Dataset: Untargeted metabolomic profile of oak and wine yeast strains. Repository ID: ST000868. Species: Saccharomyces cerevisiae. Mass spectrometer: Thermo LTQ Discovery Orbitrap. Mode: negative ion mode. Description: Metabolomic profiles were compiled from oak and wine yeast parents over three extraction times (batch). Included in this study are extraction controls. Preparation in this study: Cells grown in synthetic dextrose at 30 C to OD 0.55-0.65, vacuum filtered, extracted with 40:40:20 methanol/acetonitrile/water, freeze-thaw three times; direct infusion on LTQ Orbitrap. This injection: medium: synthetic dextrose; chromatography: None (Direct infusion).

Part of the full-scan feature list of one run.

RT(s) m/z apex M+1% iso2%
36 72.896 7.2e4 - -
36 72.911 4.7e4 - -
36 72.915 4.2e4 - -
36 72.931 4.0e4 - -
37 656.475 2.2e5 - -
37 164.049 6.0e4 - -
37 72.912 5.2e4 - -
37 72.916 5.1e4 - -
37 72.909 3.9e4 - -
37 104.044 3.5e4 - -
37 656.086 4.1e5 - -
37 656.011 2.7e5 - -
37 164.009 8.5e4 - -
37 72.903 4.3e4 - -
37 83.014 3.5e4 - -
38 326.615 1.9e5 - -
38 655.254 1.7e5 - -
38 163.813 4.0e4 - -
38 655.712 3.2e5 - -
38 655.431 2.8e5 80 -
38 655.418 2.8e5 91 -
38 163.866 6.9e4 - -
38 485.933 4.4e4 - -
39 164.028 7.1e4 - -
39 72.902 6.2e4 - -
39 72.907 5.5e4 - -
40 655.655 3.8e5 - -
40 655.903 3.2e5 - -
40 656.248 9.0e4 - -
40 163.987 8.0e4 - -
40 163.952 7.6e4 - -
40 655.487 2.3e5 - -
40 326.623 2.1e5 - -
40 655.357 1.1e5 - -
40 72.871 6.6e4 - -
40 699.745 4.7e4 - -
41 655.951 4.1e5 - -
41 164.001 5.0e4 - -
41 196.311 3.2e4 - -
41 656.032 2.0e5 62 -
41 163.884 7.3e4 - -
41 655.629 3.3e5 - -
41 326.631 2.1e5 - -
41 163.944 9.1e4 - -
42 656.163 2.0e5 - -
42 164.037 4.7e4 - -
42 656.241 5.8e4 - -
42 115.017 2.8e4 - -
42 137.028 2.2e4 - -
43 655.858 3.4e5 - -
